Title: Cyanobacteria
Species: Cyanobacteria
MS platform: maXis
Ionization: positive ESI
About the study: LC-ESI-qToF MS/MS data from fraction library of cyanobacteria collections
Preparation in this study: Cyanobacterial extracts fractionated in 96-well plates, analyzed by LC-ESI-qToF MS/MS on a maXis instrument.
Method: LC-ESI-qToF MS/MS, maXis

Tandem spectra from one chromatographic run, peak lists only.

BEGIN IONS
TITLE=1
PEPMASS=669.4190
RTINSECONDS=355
95.0833 7
133.0659 7
142.9976 11
199.0942 8
239.0669 7
255.1207 8
275.2476 9
313.1765 7
320.2249 7
343.2073 7
368.1193 8
374.6974 10
385.2264 7
389.1899 8
412.8260 8
467.7633 9
570.3285 7
587.7418 7
605.5297 9
650.3598 7
667.3910 11
669.4166 100
END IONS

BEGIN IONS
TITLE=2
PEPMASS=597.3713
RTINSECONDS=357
114.0388 4
126.0368 8
132.0554 4
151.1501 4
179.1434 6
200.1056 6
209.1225 5
298.1654 6
313.1415 4
321.1981 12
322.1977 10
353.2282 6
448.2992 6
465.2015 4
470.2684 5
480.3228 6
508.3182 17
509.3208 9
565.3461 7
569.3663 4
570.3731 5
597.3683 100
END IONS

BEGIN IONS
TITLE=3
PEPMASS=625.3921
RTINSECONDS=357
167.0338 7
205.0326 8
233.1160 5
280.1131 5
301.1844 6
315.1876 5
339.1638 6
387.2019 6
407.2001 6
421.2068 5
428.8222 7
439.7303 5
465.2702 7
530.7388 6
538.2806 6
543.7525 6
586.2617 5
599.3260 7
622.3508 12
623.0712 6
623.2997 6
625.3906 100
END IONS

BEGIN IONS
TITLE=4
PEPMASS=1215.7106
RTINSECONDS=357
137.1025 5
148.9562 5
167.1470 4
185.0836 6
226.9490 5
278.1512 6
300.2008 5
384.2311 5
453.2339 4
488.1347 5
593.4739 5
619.3500 100
619.4845 5
620.3497 44
621.3502 14
622.3539 12
745.4529 6
796.2905 4
797.3355 6
818.4133 6
1127.5292 4
1148.3827 5
END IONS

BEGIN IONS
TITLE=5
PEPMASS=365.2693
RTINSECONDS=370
106.0723 8
135.1240 11
155.0858 9
164.1167 9
165.0910 13
180.1107 8
201.1213 9
201.1636 9
204.8957 8
215.1051 8
233.1958 11
242.0147 9
250.1162 8
258.0793 8
285.1822 9
309.1915 10
324.2621 10
339.2219 11
342.8939 9
347.2581 27
363.2214 9
365.2678 100
END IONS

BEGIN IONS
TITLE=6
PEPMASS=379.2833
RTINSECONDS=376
135.9908 8
150.9914 8
162.0656 9
187.0736 10
187.1308 9
206.1713 9
218.1287 8
236.0301 9
272.2970 8
289.1826 9
298.7580 9
304.2421 9
306.0187 8
315.1911 14
321.2231 9
331.2057 8
365.2990 9
373.2389 9
377.1763 14
377.2271 32
377.2731 11
379.2817 100
END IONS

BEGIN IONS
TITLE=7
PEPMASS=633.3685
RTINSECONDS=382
177.0509 9
180.0547 9
181.0201 9
223.1355 10
248.1655 9
250.1416 9
268.2299 11
299.2119 10
302.1523 11
331.1764 8
392.1561 10
394.3245 15
405.7394 11
435.1691 13
544.3234 23
561.2579 8
598.3225 9
607.1766 9
613.3505 9
615.3598 11
631.3660 13
633.3676 100
END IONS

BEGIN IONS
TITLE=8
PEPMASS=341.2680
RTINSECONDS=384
107.0811 1
116.9583 1
151.1086 1
169.1262 1
177.1101 1
179.1502 1
215.1442 1
221.1128 1
231.2504 1
253.1817 1
265.2454 1
278.1440 1
289.1854 1
293.2373 1
297.1345 1
299.1563 1
307.2414 1
308.1352 1
310.1158 1
310.6838 1
339.2430 2
341.2654 100
END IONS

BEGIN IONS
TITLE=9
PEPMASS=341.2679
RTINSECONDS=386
154.0910 1
158.1044 1
163.0792 1
178.0837 1
185.1172 1
223.0557 1
227.1244 1
229.0012 1
240.1097 1
253.1913 1
263.1285 2
279.1209 1
279.2340 1
287.8165 1
292.8559 1
293.2341 1
302.1529 1
337.1903 1
339.1448 1
339.1921 1
339.2512 1
341.2662 100
END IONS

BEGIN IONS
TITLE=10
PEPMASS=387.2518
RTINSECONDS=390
109.0614 5
112.0687 4
113.0866 5
121.1037 5
163.1475 4
165.0566 4
175.9550 4
179.1107 4
196.0953 4
196.9602 4
211.2087 6
273.1485 4
293.8211 5
300.0183 4
301.0672 5
319.0901 4
346.6675 4
357.7986 4
369.2568 5
385.2335 13
385.3007 4
387.2506 100
END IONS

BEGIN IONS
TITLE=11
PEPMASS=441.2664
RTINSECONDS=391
107.9729 27
123.0852 30
147.0845 23
162.9207 23
167.1060 30
172.0876 32
185.0458 25
215.0820 29
239.0918 24
295.1840 26
297.2118 26
333.2227 27
342.1723 26
345.1905 24
355.2694 28
362.2662 30
364.2007 22
404.8222 32
408.2256 26
439.2479 24
439.3496 28
441.2627 100
END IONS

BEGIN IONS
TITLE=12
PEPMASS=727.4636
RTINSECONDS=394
128.9565 9
145.0999 8
147.1207 9
175.1111 9
193.0829 9
198.0567 7
263.1129 8
290.1369 9
295.1361 8
307.1689 8
353.2091 8
381.2216 9
393.2253 7
480.2693 8
510.6705 8
531.2528 7
538.6319 8
587.2938 8
670.3527 7
712.4984 8
725.4364 14
727.4567 100
END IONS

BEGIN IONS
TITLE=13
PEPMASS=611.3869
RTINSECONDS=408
123.1160 13
126.0356 28
135.1172 11
165.1651 14
169.0416 13
193.1558 10
296.1447 15
311.1794 8
335.2140 30
336.2148 16
367.2376 24
368.2471 9
420.9945 10
424.2596 10
462.3121 10
494.3395 13
522.3331 31
523.3403 10
579.3641 10
580.3643 14
583.3816 10
611.3843 100
END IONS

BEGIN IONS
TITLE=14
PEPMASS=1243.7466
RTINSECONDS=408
109.0655 3
226.9520 4
257.1850 6
269.0749 3
289.1826 4
296.1626 4
323.1165 4
340.1172 4
353.9013 4
395.2366 3
417.2784 4
633.3662 100
633.8185 4
634.3666 36
634.8762 4
635.3649 12
636.3788 7
652.2650 3
698.4576 4
972.1857 3
979.0116 3
1139.7323 3
END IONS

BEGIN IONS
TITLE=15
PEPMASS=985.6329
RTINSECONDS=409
142.9382 4
150.0904 3
161.0664 4
175.1084 4
179.1106 4
183.0288 4
197.1166 4
215.1111 4
260.0721 5
373.1736 4
375.2491 9
376.2769 5
438.9503 4
481.1331 4
494.3414 4
601.3547 4
633.3637 100
634.3699 33
635.3615 20
636.3724 8
674.4658 4
941.8566 4
END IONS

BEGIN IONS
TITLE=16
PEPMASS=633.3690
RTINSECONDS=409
165.1661 3
209.1397 3
247.1287 2
296.1414 3
335.2103 2
346.1220 2
364.2422 2
368.2477 2
389.2222 3
391.2369 3
435.1665 3
435.2271 6
436.2316 4
437.2118 3
516.3169 5
522.3281 3
535.2530 2
544.3165 25
545.3154 18
546.3264 6
631.3570 2
633.3644 100
END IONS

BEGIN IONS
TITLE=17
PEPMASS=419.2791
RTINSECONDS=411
115.0419 3
149.0945 2
211.1042 3
212.7499 2
227.1436 3
293.1421 3
295.1868 4
319.2389 3
333.1662 3
344.7352 3
355.2827 3
363.0570 2
377.2674 3
394.9314 3
404.2770 3
416.5056 3
416.6722 3
417.3510 3
419.2767 100
END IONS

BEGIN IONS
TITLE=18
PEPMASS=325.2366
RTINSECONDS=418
111.1185 5
143.0527 5
205.0045 5
205.1897 5
210.1891 12
215.1903 5
216.9398 5
247.8494 6
282.1960 6
284.2895 6
294.2788 5
306.2839 6
308.1887 6
310.2992 5
325.2335 100
END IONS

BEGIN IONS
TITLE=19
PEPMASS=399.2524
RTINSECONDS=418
97.0664 4
127.0853 7
129.0538 4
149.1314 3
150.1393 3
153.0604 4
171.1126 4
231.1604 4
253.1129 3
254.1462 4
271.1469 4
275.1226 4
288.2023 4
318.8878 3
326.2335 4
337.3411 4
345.2389 3
356.2270 4
359.2272 4
381.2141 4
384.2434 4
399.2502 100
END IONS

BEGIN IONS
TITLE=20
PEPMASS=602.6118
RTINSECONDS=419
125.1452 6
139.0720 7
149.0634 6
194.9933 7
226.9553 6
248.1753 7
270.3163 100
271.3191 19
274.1134 7
311.2500 7
312.2621 6
317.1274 7
331.2096 7
337.2717 10
388.0999 8
418.2146 7
429.2599 8
464.8760 7
550.7839 8
594.2896 7
600.3668 14
602.6091 15
END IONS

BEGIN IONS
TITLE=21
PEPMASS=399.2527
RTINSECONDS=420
119.0895 2
128.9859 2
151.0943 2
199.0692 2
230.1113 2
242.1978 2
245.0465 2
251.0933 3
259.0269 2
259.1839 2
283.2030 2
289.1422 3
294.1727 3
325.2185 3
352.9249 3
353.2877 2
360.8659 2
379.2888 2
383.3034 2
385.1644 3
396.7339 2
399.2498 100
END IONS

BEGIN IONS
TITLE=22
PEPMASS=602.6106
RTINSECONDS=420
138.1018 8
159.0295 8
192.1107 11
197.0664 8
214.9303 10
219.1143 10
226.9611 13
249.1606 9
259.1295 17
270.3151 100
271.3169 33
272.3235 8
273.2998 8
277.2128 9
315.1913 9
325.6942 8
356.1816 9
373.1622 8
401.2621 8
453.1452 8
564.2850 9
602.6038 10
END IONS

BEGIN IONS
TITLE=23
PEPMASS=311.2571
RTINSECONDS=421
135.0525 7
179.0663 11
203.1391 7
230.8849 8
244.1593 7
256.1329 6
270.3153 10
271.3095 6
279.2312 6
309.2612 7
311.2545 100
END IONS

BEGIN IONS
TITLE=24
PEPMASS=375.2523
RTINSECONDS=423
109.0988 6
133.1005 7
135.1196 6
143.0882 6
149.1343 7
157.1202 8
174.0960 7
191.1601 7
199.1141 8
205.0926 7
231.0755 6
254.1301 6
256.1457 8
263.1336 6
278.1845 6
285.2248 14
286.2272 7
302.1941 6
309.8818 6
311.1900 6
363.1266 6
375.2496 100
END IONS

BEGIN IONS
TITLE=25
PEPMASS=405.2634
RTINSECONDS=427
137.1398 4
159.0770 4
183.0637 4
185.0592 4
217.1206 9
221.0569 4
245.0431 4
254.1965 3
260.1202 4
269.8066 4
289.1927 4
309.1920 5
326.6716 4
333.1510 4
333.2972 5
353.1789 4
367.2111 4
389.2528 4
399.3046 6
403.1857 4
403.2413 29
405.2609 100
END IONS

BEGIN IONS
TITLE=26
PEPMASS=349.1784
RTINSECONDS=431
133.0847 9
145.0986 4
149.1314 7
151.0972 55
152.0960 8
163.0759 4
210.1515 5
227.1862 5
235.2042 4
252.2649 6
266.2147 5
287.2367 5
301.0605 4
301.1814 5
313.1960 5
315.2675 12
316.2777 5
332.3019 7
333.2978 49
333.9936 5
334.3019 13
349.1764 100
END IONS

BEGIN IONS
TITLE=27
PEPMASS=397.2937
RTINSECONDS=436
113.0211 12
127.0380 3
135.0849 3
141.0552 3
146.0845 3
147.0824 3
155.0647 4
156.0757 11
157.1027 3
175.1085 3
185.0755 8
194.1104 3
225.1089 3
294.1317 3
299.2293 3
321.1904 4
360.2083 3
377.2830 8
377.4305 3
379.2818 3
395.2777 3
397.2919 100
END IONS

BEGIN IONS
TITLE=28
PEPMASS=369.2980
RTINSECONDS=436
94.1125 8
99.0827 9
109.1030 9
157.0453 10
177.1265 8
195.0154 8
217.1184 9
227.1291 8
235.1169 11
249.2208 8
265.1197 8
270.3335 7
277.1848 8
301.6753 7
311.2567 8
334.1834 7
348.2380 15
348.7436 9
349.2676 8
367.2216 9
367.2819 15
369.2957 100
END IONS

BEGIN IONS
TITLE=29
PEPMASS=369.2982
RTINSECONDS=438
131.0055 6
157.0978 4
161.1145 9
183.0801 5
190.8274 5
242.1514 5
244.0132 4
296.9169 5
299.2019 5
305.6709 6
311.1889 3
337.2495 5
348.2438 3
348.2889 8
348.7431 9
353.3214 5
366.7654 5
367.2382 8
367.2846 31
369.2972 100
END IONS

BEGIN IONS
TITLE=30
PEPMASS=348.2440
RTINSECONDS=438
113.1332 11
151.0946 9
152.1064 9
170.0883 10
203.1023 10
207.1357 10
235.2014 9
237.2257 11
238.2248 11
260.0210 11
270.1569 11
270.2288 9
271.1424 10
275.1918 10
293.1776 19
294.1898 11
311.1899 26
311.2503 18
332.2933 10
333.2984 38
339.2335 10
348.2431 100
END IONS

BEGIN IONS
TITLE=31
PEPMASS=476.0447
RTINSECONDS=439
100.8917 4
122.9748 4
153.0050 4
155.0266 4
192.0776 4
223.0264 5
248.1030 4
257.1883 4
263.2757 4
265.0613 4
298.1389 4
328.2277 4
332.9538 4
347.7096 4
350.1783 4
388.2916 4
428.8224 4
432.3826 4
444.3041 4
473.3400 9
474.0463 40
476.0423 100
END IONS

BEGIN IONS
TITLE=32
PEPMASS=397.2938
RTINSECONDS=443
115.0399 5
148.1242 4
171.0655 5
173.1334 4
197.0786 75
198.0862 14
239.1409 4
247.1226 4
257.1882 5
262.1561 4
273.2075 4
290.2700 5
308.1602 5
321.2391 7
331.2598 5
364.3411 6
372.9313 5
379.2853 6
380.2797 6
382.3763 5
395.3011 9
397.2924 100
END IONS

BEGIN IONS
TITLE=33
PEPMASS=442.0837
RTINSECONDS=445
107.0874 6
109.1008 7
121.1014 7
123.0851 8
158.9716 6
183.0988 6
220.9091 6
309.1832 6
311.1547 7
312.2440 6
314.6895 7
353.2613 6
370.1155 6
372.2936 7
404.1038 13
406.1042 18
407.0982 6
408.1053 12
440.0851 46
440.2438 7
440.3227 11
442.0822 100
END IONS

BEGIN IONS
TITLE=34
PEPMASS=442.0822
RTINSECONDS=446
123.1172 9
173.1281 7
201.0057 7
246.1317 9
260.1651 7
285.1487 7
286.0266 8
295.2965 7
306.1335 7
344.2220 7
370.2073 8
383.1784 7
401.9597 7
404.1068 16
406.1055 15
409.2307 10
422.4453 7
427.3256 8
440.0832 56
440.1451 8
440.2437 7
442.0814 100
END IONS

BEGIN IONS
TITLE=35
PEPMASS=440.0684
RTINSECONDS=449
107.0855 5
121.1037 6
141.0458 5
153.0850 5
173.1415 5
197.0805 5
227.0872 5
230.0329 6
261.0973 4
265.1879 5
271.2028 6
275.1225 5
360.0848 6
369.1898 5
369.3030 5
376.3256 6
406.0848 8
420.3376 6
429.2143 7
438.0129 7
438.0676 29
440.0677 100
END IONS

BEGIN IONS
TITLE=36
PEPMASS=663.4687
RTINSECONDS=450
94.0740 10
167.0983 8
189.0527 10
239.2365 9
253.1318 9
274.0375 9
311.2604 15
317.1733 9
373.2278 10
374.3167 9
375.2414 9
376.2484 9
376.3185 28
377.3217 11
378.3166 10
403.8819 10
432.6684 9
486.7729 9
570.7239 9
621.2368 9
661.3888 11
663.4622 100
END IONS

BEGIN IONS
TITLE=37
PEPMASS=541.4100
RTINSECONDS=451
133.0956 5
147.0793 5
147.1131 5
197.1329 5
209.1134 6
245.1549 8
270.0580 5
277.1680 7
297.9664 5
355.2422 5
357.1880 7
390.1754 5
392.8258 5
401.2331 5
416.2049 5
434.2791 5
456.2634 5
462.2261 7
501.2722 6
521.2525 5
539.3408 6
541.4041 100
END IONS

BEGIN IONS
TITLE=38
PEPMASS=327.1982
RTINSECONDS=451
107.0852 7
119.0924 12
125.1180 7
151.1477 8
171.1381 9
189.1271 8
219.2113 7
237.2206 14
279.9227 7
282.2719 7
286.3120 14
287.1211 7
297.1855 5
307.2900 5
311.2543 7
323.3735 10
325.2127 6
325.2678 23
327.1953 100
END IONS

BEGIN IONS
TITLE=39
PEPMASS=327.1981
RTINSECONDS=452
131.0827 5
135.1170 7
156.0911 5
171.0835 5
173.1253 5
184.1665 7
215.0699 5
229.0764 5
233.2402 6
235.1469 5
237.2192 9
253.1564 5
255.2412 6
281.1829 5
285.2727 5
308.2960 5
312.1661 5
325.2410 5
325.2738 17
327.1959 100
END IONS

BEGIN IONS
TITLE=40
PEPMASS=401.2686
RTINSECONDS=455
109.1030 3
114.0963 4
151.0698 3
193.1770 4
196.9602 3
197.0762 3
239.2364 3
259.1134 3
266.9116 3
281.1441 3
286.1716 3
307.1131 3
311.2953 4
323.1989 3
325.8306 3
363.6995 4
369.1438 3
382.3104 3
398.9649 3
399.1343 3
399.3077 37
401.2661 100
END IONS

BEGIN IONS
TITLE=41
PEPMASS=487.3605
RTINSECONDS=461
109.0988 8
144.0923 7
153.0553 7
217.1243 8
223.0680 8
237.1660 8
260.1396 7
288.9154 7
294.9241 9
339.1820 7
367.1732 10
369.2126 10
392.3222 11
431.7951 7
471.7280 8
485.0836 8
487.3605 100
END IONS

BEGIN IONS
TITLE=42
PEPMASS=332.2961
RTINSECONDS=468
95.0901 8
105.0683 7
107.0895 8
119.0853 9
121.0992 10
135.1179 13
140.1064 11
147.1158 9
149.1335 10
170.1582 8
186.1112 7
203.1844 13
221.1635 8
234.1503 7
237.2170 14
248.2013 11
273.2610 24
280.7630 8
290.2531 11
330.2231 69
330.7282 22
332.2950 100
END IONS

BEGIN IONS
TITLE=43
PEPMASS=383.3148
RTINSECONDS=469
100.0757 7
135.1218 8
146.1109 7
150.0635 6
179.0627 8
202.1785 12
214.1757 10
217.1300 6
223.0857 8
256.2443 7
271.2405 7
273.0225 6
275.1223 8
276.1003 8
320.2287 7
330.2282 7
331.6947 10
353.2201 6
362.2660 7
365.3063 6
381.2997 21
383.3131 100
END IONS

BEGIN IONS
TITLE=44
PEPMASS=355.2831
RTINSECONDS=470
124.0872 2
137.1316 2
143.1627 3
151.1503 2
156.1758 4
222.1856 2
234.1896 2
242.1292 2
266.2157 2
267.1579 3
285.1804 3
290.2493 2
319.2971 2
325.9270 2
331.3010 2
332.2962 3
335.2852 4
336.2965 6
353.2112 16
353.2607 2
353.3001 8
355.2814 100
END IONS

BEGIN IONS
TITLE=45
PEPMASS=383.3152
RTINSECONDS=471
100.0735 9
107.0852 6
143.1127 9
145.1115 8
211.1966 7
235.1255 10
235.1468 8
257.1909 6
263.1652 7
268.0730 7
269.1952 6
285.1702 7
299.1563 8
303.1792 10
325.2050 8
340.2010 6
355.9066 7
365.3180 7
381.1546 7
381.2985 12
381.3567 7
383.3124 100
END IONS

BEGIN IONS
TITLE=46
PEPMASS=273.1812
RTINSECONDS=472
123.1225 9
157.1074 10
158.9641 9
169.1030 7
173.1018 8
194.0767 7
195.0678 7
211.2112 9
212.2040 9
213.2041 9
229.0701 5
229.2141 27
230.2213 46
236.2317 9
239.2763 9
242.0982 9
248.2251 7
257.1847 8
271.1268 10
271.3190 8
273.1784 100
END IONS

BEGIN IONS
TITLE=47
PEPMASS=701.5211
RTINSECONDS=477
158.9701 3
179.1079 2
237.1721 2
238.9532 2
247.1195 2
309.1988 2
331.2019 2
355.2880 3
361.1682 2
370.1691 2
379.8586 2
430.9088 3
435.2801 2
449.1796 2
465.2144 2
517.1719 2
526.2320 2
681.9711 3
685.4494 2
695.8247 2
699.3906 2
701.5158 100
END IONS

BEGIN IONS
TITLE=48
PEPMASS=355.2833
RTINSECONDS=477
142.1255 12
142.1578 8
151.1505 8
162.1417 10
193.1876 8
210.1843 7
216.9218 8
223.2165 10
233.2345 9
273.1385 12
273.8824 8
278.2560 8
279.2563 13
285.1858 8
288.2019 8
288.9168 7
291.1660 10
332.3003 7
338.3466 7
353.1929 8
353.2669 11
355.2814 100
END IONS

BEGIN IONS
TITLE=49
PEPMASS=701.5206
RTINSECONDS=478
149.0925 2
159.0824 2
215.0443 2
226.9467 2
255.1594 2
283.1028 2
310.1695 2
313.8045 2
361.1915 2
373.1626 2
400.2306 2
410.1783 3
429.2641 2
449.6740 2
527.2972 2
544.1340 2
560.5472 2
565.0848 2
656.8743 2
670.4977 2
685.7091 2
701.5178 100
END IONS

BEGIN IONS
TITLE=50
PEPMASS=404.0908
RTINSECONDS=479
76.0704 2
103.0241 2
110.9549 2
119.0885 2
129.0297 2
133.1030 2
148.9929 2
160.0805 2
163.0836 2
165.0900 2
173.0994 2
196.0398 2
266.0217 2
324.6716 2
325.2736 4
354.6586 2
356.6892 2
368.1086 3
373.6588 2
402.0928 46
402.3226 2
404.0898 100
END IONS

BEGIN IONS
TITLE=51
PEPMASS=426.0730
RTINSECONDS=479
97.9607 4
112.9851 4
142.0594 4
171.1153 5
171.9834 4
189.0942 5
207.0986 5
215.1202 5
237.1540 4
257.0801 4
279.1750 4
321.2237 5
326.2730 7
332.8457 4
355.2885 5
379.1729 5
382.7079 5
413.2839 5
423.2631 6
424.0767 35
424.4571 5
426.0695 100
END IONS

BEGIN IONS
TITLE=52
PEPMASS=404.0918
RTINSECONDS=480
108.9613 1
115.0318 1
325.2727 6
326.2773 2
402.0931 46
404.0904 100
END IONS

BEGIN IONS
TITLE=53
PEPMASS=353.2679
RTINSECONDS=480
99.0590 9
107.0815 8
143.1622 8
144.1068 8
156.1763 9
209.1564 13
210.1816 9
223.9014 9
237.1908 9
256.1778 8
273.1060 8
304.7046 10
312.7512 8
313.2476 8
331.2966 8
332.2065 8
333.8810 8
335.2907 10
342.1801 9
351.1515 8
351.2848 8
353.2672 100
END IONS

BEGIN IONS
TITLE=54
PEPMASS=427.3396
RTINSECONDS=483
121.1012 4
125.1002 8
226.9518 13
281.2530 5
285.1584 6
288.9195 12
288.9485 5
291.2741 5
322.7153 5
332.2961 6
349.2805 7
357.2814 6
394.7374 5
409.7980 5
424.0693 4
424.2637 5
424.4351 6
425.0711 8
425.2350 5
425.2851 5
425.3318 7
427.3389 100
END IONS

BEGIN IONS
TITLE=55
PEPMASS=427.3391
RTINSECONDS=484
95.0067 6
121.0621 6
226.9505 16
236.0609 6
253.1918 7
255.2196 6
257.1596 7
288.9230 7
294.1181 6
297.1844 6
327.2189 7
337.7284 6
341.6752 8
349.2739 6
373.1430 6
374.3089 6
383.3268 8
386.1885 6
395.3476 6
424.2681 11
425.3053 8
427.3395 100
END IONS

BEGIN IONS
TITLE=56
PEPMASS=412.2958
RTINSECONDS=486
121.1014 2
130.0483 3
137.0608 3
159.1125 2
167.0701 3
171.1517 2
192.1053 2
251.1756 3
270.9100 3
293.7089 3
299.1967 4
314.2877 3
333.2666 3
347.1943 4
371.2005 2
376.3192 100
377.3202 19
393.9601 3
395.2292 2
409.2597 3
409.3161 4
412.2951 36
END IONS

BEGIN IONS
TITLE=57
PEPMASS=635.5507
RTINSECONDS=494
107.0834 7
161.0564 7
189.0882 7
208.2084 7
275.2050 7
277.2128 8
299.1949 7
301.1674 7
302.2564 7
304.2611 29
305.2643 17
314.1886 7
316.0187 7
351.2444 9
353.2635 22
354.2764 100
355.2806 37
356.2917 6
372.2977 7
409.1346 7
451.3083 7
633.4526 28
END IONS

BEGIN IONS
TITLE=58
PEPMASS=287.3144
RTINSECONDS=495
153.0652 14
179.0547 12
183.1204 15
185.0918 12
194.9820 12
197.0077 15
220.9367 31
247.1728 12
268.3026 12
269.2971 14
285.1825 13
285.2236 11
285.2867 14
287.3134 100
END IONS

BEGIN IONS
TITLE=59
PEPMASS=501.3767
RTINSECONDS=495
137.1398 7
161.0955 6
223.0947 7
224.0321 7
226.9498 20
235.1230 9
303.6836 7
331.1730 7
335.8217 8
342.0950 8
352.1588 7
360.2272 7
362.9256 8
371.2538 8
454.0099 7
464.3387 7
472.8396 9
475.7301 7
499.0211 7
499.2924 7
499.3991 7
501.3740 100
END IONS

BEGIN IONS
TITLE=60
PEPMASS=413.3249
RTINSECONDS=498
119.0883 6
133.0982 5
135.0086 6
161.0614 6
195.7805 5
215.1404 6
218.0696 6
253.1193 5
283.1460 6
305.1491 5
317.1802 6
371.1580 5
376.3291 5
381.3187 11
393.2569 5
395.2565 5
396.2504 6
411.3154 5
413.3218 100
END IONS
